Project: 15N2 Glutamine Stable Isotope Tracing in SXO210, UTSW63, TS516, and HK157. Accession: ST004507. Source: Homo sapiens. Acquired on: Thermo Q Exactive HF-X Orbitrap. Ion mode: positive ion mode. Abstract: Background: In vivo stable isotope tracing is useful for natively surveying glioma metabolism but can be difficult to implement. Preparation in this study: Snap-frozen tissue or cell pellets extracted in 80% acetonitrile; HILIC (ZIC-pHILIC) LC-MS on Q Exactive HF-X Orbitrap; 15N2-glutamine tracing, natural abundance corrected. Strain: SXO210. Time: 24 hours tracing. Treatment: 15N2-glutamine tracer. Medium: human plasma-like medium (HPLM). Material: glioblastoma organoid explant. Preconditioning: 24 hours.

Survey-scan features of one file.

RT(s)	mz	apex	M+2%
341	118.086	3.0e8	-
341	132.102	2.6e7	-
341	86.096	7.2e6	-
341	156.042	2.6e6	-
341	144.101	2.0e6	-
342	118.122	1.3e8	-
342	137.046	4.1e7	-
342	204.128	1.4e7	5
342	204.129	8.2e6	8
342	269.087	5.3e6	-
342	204.133	2.9e6	-
342	177.134	1.9e6	-
344	137.046	3.8e7	-
344	204.127	1.2e7	-
344	307.043	1.0e7	6
344	291.069	7.2e6	-
346	118.086	1.9e8	-
346	100.112	4.1e6	-
347	118.122	1.9e8	-
347	204.070	1.7e6	-
348	220.117	3.2e6	-
349	74.096	1.0e7	-
349	181.028	2.0e6	-
351	118.086	8.0e7	-
351	170.128	5.0e6	-
351	164.091	4.3e6	-
353	118.123	5.4e7	-
353	83.060	4.0e6	-
354	74.096	2.2e7	-
354	115.123	2.0e6	-
355	74.096	2.0e7	-
355	132.102	1.1e7	-
356	181.028	5.6e6	-
357	248.149	3.6e7	-
357	83.060	4.5e6	-
363	83.060	4.1e6	-
365	118.086	1.2e7	-
366	150.112	3.0e6	-
366	90.091	1.6e6	-
368	83.060	3.9e6	-
369	181.028	8.0e6	-
369	188.070	3.0e6	-
371	118.086	1.0e7	-
371	205.097	2.8e6	-
372	150.058	3.1e6	2
375	181.028	9.1e6	-
378	181.028	1.1e7	-
378	150.112	4.8e6	-
378	129.102	4.1e6	-
378	90.091	2.1e6	-
378	95.060	1.9e6	-
378	204.995	1.9e6	-
380	74.096	4.6e6	-
387	150.112	7.4e6	-
387	116.071	5.6e6	-
387	83.060	4.0e6	-
387	88.076	2.2e6	-
387	113.107	2.2e6	-
393	116.071	9.1e7	-
393	118.086	2.2e7	-
393	74.096	6.8e6	-
393	70.065	3.7e6	-
394	72.081	3.7e6	-
401	122.081	5.6e6	-
402	212.095	2.7e7	2
402	250.050	6.5e6	3
402	104.107	3.5e6	-
403	239.106	9.6e7	3
403	277.061	1.6e7	4
403	261.087	1.2e7	2
403	477.203	3.4e6	7
403	150.112	2.7e6	-
403	234.076	2.1e6	3
403	297.158	1.8e6	-
407	104.107	1.4e7	-
408	162.112	2.1e8	-
409	181.028	1.3e7	-
409	74.096	9.6e6	-
410	162.150	3.8e6	-
411	162.106	1.7e6	-
413	104.107	1.1e8	-
414	162.112	1.0e9	-
414	163.115	7.6e7	-
414	102.091	3.1e6	-
416	162.116	1.6e7	23
416	162.108	4.5e6	-
416	104.105	2.7e6	-
416	103.039	2.1e6	-
417	162.075	2.9e6	-
419	104.107	4.2e8	-
419	182.081	3.1e6	-
422	122.081	5.7e6	-
423	104.107	4.7e8	-
423	83.060	4.3e6	-
425	162.112	6.5e7	-
425	122.081	1.4e7	-
428	104.107	3.0e8	-
430	104.107	3.5e8	-
431	105.110	1.9e7	-
432	122.081	2.8e7	-
432	104.087	1.7e6	-
434	104.107	2.2e8	-
434	118.086	9.9e6	-
434	204.122	2.8e6	-
434	144.982	2.0e6	-
436	88.076	2.2e6	-
437	104.107	2.1e8	-
437	122.081	3.3e7	-
437	95.060	2.5e6	-
439	104.071	2.4e6	-
440	83.060	3.8e6	-
441	104.107	9.0e7	-
443	118.086	1.1e7	-
444	122.081	2.8e7	-
444	212.095	8.4e6	2
444	144.982	2.5e6	-
444	106.086	2.1e6	-
446	132.077	6.9e7	-
446	95.060	2.7e6	-
446	104.071	1.8e6	-
447	150.112	4.3e6	-
451	133.080	4.9e7	-
451	276.143	7.0e6	-
451	132.104	6.4e6	-
451	132.048	3.4e6	-
452	132.071	5.2e6	-
454	132.077	2.6e9	-
454	90.055	2.1e7	-
455	280.091	4.7e6	-
455	296.065	2.5e6	-
455	225.246	1.7e6	-
456	263.145	5.1e7	-
456	132.104	8.3e6	-
456	154.058	3.8e6	-
456	132.082	3.3e6	-
456	389.178	3.0e6	-
457	258.110	1.5e8	1
457	133.074	1.8e7	-
457	132.049	1.4e7	-
457	132.085	5.9e6	-
457	132.089	5.2e6	-
457	132.068	4.3e6	-
457	132.065	4.3e6	-
457	132.477	2.4e6	-
457	131.678	2.3e6	-
457	170.032	1.8e6	-
457	262.127	1.7e6	-
459	114.066	7.5e6	-
459	225.248	2.2e6	-
460	132.077	2.3e9	-
460	133.080	9.8e7	-
462	90.055	4.2e7	-
463	132.105	7.8e6	-
463	132.086	3.3e6	-
464	106.086	8.4e7	-
464	132.080	1.0e7	-
464	132.081	6.4e6	-
464	132.068	3.7e6	-
465	126.022	4.7e7	-
465	90.055	4.2e7	-
465	110.027	3.4e7	-
465	88.076	1.5e7	-
465	169.985	1.6e6	-
466	132.077	1.4e9	-
466	362.082	4.9e6	-
466	120.065	4.3e6	-
468	711.067	1.6e6	-
469	88.076	3.5e7	-
469	92.016	2.7e6	-
469	128.017	2.1e6	-
470	106.086	4.0e8	-
470	110.027	1.8e8	2
470	212.095	6.2e7	2
470	149.070	1.8e7	-
470	131.047	9.5e6	-
470	149.023	4.1e6	-
471	88.076	3.5e7	-
471	130.050	2.0e7	-
471	148.003	2.7e6	-
472	147.076	9.0e7	-
472	131.047	8.6e7	-
472	85.041	2.6e7	-
473	106.086	5.9e8	-
473	84.044	1.5e7	-
473	70.065	2.3e6	-
474	171.052	2.4e6	-
476	131.047	1.0e8	-
476	88.076	2.7e7	-
477	148.073	2.3e7	26
477	83.060	3.3e6	-
479	149.070	1.6e8	-
480	104.070	3.0e6	-
481	106.086	1.4e8	-
481	118.086	8.0e6	-
481	122.081	5.5e6	-
481	148.079	1.8e6	-
482	149.070	1.4e8	-
484	118.061	9.7e6	-
484	104.071	7.8e6	-
484	84.044	7.1e6	-
485	212.095	1.5e7	-
485	104.107	3.5e6	-
486	122.081	1.4e7	-
486	152.049	2.2e6	-
486	144.982	1.8e6	-
487	106.086	5.1e7	-
487	132.077	2.9e7	-
487	90.091	3.4e6	-
489	118.061	8.8e7	-
489	106.086	4.3e7	-
489	76.039	7.3e6	-
489	156.077	6.1e6	-
490	122.081	1.7e7	-
490	76.039	8.0e6	-
490	95.060	3.2e6	-
492	118.061	9.6e7	-
495	122.081	1.8e7	-
495	216.063	8.7e6	-
495	156.077	7.4e6	-
495	83.060	4.2e6	-
495	144.982	2.7e6	-
496	90.091	1.3e7	-
498	106.050	7.9e6	-
501	184.073	2.3e8	-
501	176.103	2.6e7	-
501	262.050	1.3e7	2
501	159.076	1.1e7	-
501	148.060	1.0e7	-
501	83.060	3.3e6	-
501	206.055	2.9e6	-
502	90.091	1.5e7	-
503	84.044	1.5e7	-
503	130.050	1.3e7	-
503	184.076	1.6e6	-
504	308.091	1.2e8	2
504	309.088	3.5e6	5
504	144.982	2.7e6	-
505	148.060	2.2e8	1
505	212.095	3.4e7	-
505	330.072	2.1e7	2
505	149.057	1.9e7	-
505	346.046	1.2e7	4
505	102.055	1.1e7	-
505	149.063	9.9e6	-
506	84.044	4.9e7	-
506	83.060	4.1e6	-
507	148.060	3.1e8	-
507	84.044	5.6e7	-
507	130.050	4.9e7	-
507	149.057	2.8e7	-
507	85.041	4.3e6	-
507	131.047	2.7e6	-
509	144.065	1.5e7	-
509	90.091	1.4e7	-
510	84.044	3.7e7	-
511	144.065	4.1e7	-
511	98.060	7.6e6	-
512	132.077	1.3e7	-
513	162.076	1.9e8	-
513	98.060	1.2e7	-
513	204.086	6.8e6	-
513	226.068	2.2e6	-
513	184.058	1.7e6	-
514	116.070	8.8e6	-
514	163.073	6.1e6	-
514	213.098	1.7e6	-
515	122.081	1.5e7	-
519	90.091	7.3e6	-
521	122.081	1.5e7	-
521	331.044	2.8e6	-
522	83.060	3.7e6	-
523	95.060	2.9e6	-
525	122.081	2.0e7	-
525	212.053	2.5e6	-
525	149.023	2.3e6	-
525	190.071	1.9e6	-
525	104.070	1.7e6	-
526	83.060	3.6e6	-
529	118.086	7.0e6	-
529	132.077	5.2e6	-
529	83.060	3.9e6	-
530	142.026	1.6e7	-
530	110.071	2.5e6	-
532	156.077	1.4e7	-
532	250.050	4.3e6	5
533	277.139	1.6e7	-
533	142.026	1.4e7	-
533	357.122	6.5e6	2
533	203.052	5.9e6	-
533	234.077	5.6e6	2
534	122.081	1.9e7	-
534	315.079	1.8e6	-
537	95.060	2.6e6	-
538	118.086	6.8e6	-
540	122.081	1.6e7	-
541	83.060	3.7e6	-
543	122.081	1.9e7	-
544	88.076	2.5e6	-
545	83.060	3.4e6	-
549	315.079	1.0e7	1
549	350.015	8.5e6	1
549	293.097	3.0e6	-
553	132.077	1.3e8	-
553	118.086	7.8e6	-
553	148.060	3.5e6	-
553	149.070	3.1e6	-
553	95.060	3.1e6	-
553	88.076	2.9e6	-
553	90.055	1.9e6	-
553	258.109	1.9e6	-
553	114.066	1.7e6	-
553	126.022	1.6e6	-
553	104.107	1.6e6	-
555	122.081	1.6e7	-
555	83.060	4.6e6	-
557	122.081	1.6e7	-
561	118.086	6.8e6	-
561	95.060	2.7e6	-
563	293.097	2.0e6	-
566	83.060	3.6e6	-
572	122.081	1.3e7	-
573	118.086	7.1e6	-
573	88.076	2.6e6	-
575	95.060	3.0e6	-
577	118.086	6.4e6	-
578	83.060	3.7e6	-
578	106.086	2.7e6	-
578	133.080	1.8e6	-
579	122.081	1.4e7	-
579	118.086	7.3e6	-
579	88.076	2.6e6	-
583	132.077	4.8e6	-
585	156.077	5.8e6	-
586	150.112	3.5e6	-
587	122.081	1.5e7	-
589	150.112	4.7e6	-
589	95.060	3.6e6	-
589	88.076	2.8e6	-
589	144.982	2.6e6	-
589	104.071	1.6e6	-
590	118.086	8.7e6	-
593	122.081	1.7e7	-
593	88.076	2.7e6	-
599	118.086	7.8e6	-
599	83.060	4.3e6	-
599	164.128	2.3e6	-
600	132.077	2.5e7	-
600	106.086	2.0e6	-
600	112.087	1.9e6	-
601	95.060	3.3e6	-
601	88.076	2.7e6	-
608	122.081	1.3e7	-
608	95.060	2.7e6	-
610	132.077	1.5e7	-
610	171.149	1.6e6	-
612	95.060	3.0e6	-
615	122.081	1.6e7	-
616	118.086	7.3e6	-
616	83.060	3.7e6	-
625	122.081	1.4e7	-
625	83.060	3.4e6	-
625	88.076	2.8e6	-
633	118.086	8.7e6	-
633	88.076	2.3e6	-
636	137.071	7.0e6	-
636	315.079	3.9e6	1
637	293.098	6.8e6	-
638	118.086	8.4e6	-
639	132.077	5.6e6	-
642	137.071	1.1e7	-
642	122.081	1.1e7	-
642	150.112	4.3e6	-
642	88.076	2.6e6	-
644	122.081	9.9e6	-
644	137.071	9.3e6	-
644	83.060	3.0e6	-
645	106.086	2.5e6	-
645	133.080	1.8e6	-
645	204.123	1.7e6	-
647	150.112	4.2e6	-
647	83.060	3.3e6	-
647	88.076	2.7e6	-
647	112.087	1.8e6	-
649	118.086	8.4e6	-
650	95.060	3.0e6	-
657	122.081	1.0e7	-
657	95.060	3.1e6	-
657	88.076	2.6e6	-
659	83.060	2.7e6	-
663	137.071	6.5e6	-
664	122.081	1.1e7	-
668	118.086	6.4e6	-
668	150.112	3.7e6	-
668	95.060	3.2e6	-
670	83.060	2.8e6	-
670	88.076	2.3e6	-
673	137.071	5.4e6	-
674	112.087	1.9e6	-
674	133.097	1.8e6	-
675	122.081	1.2e7	-
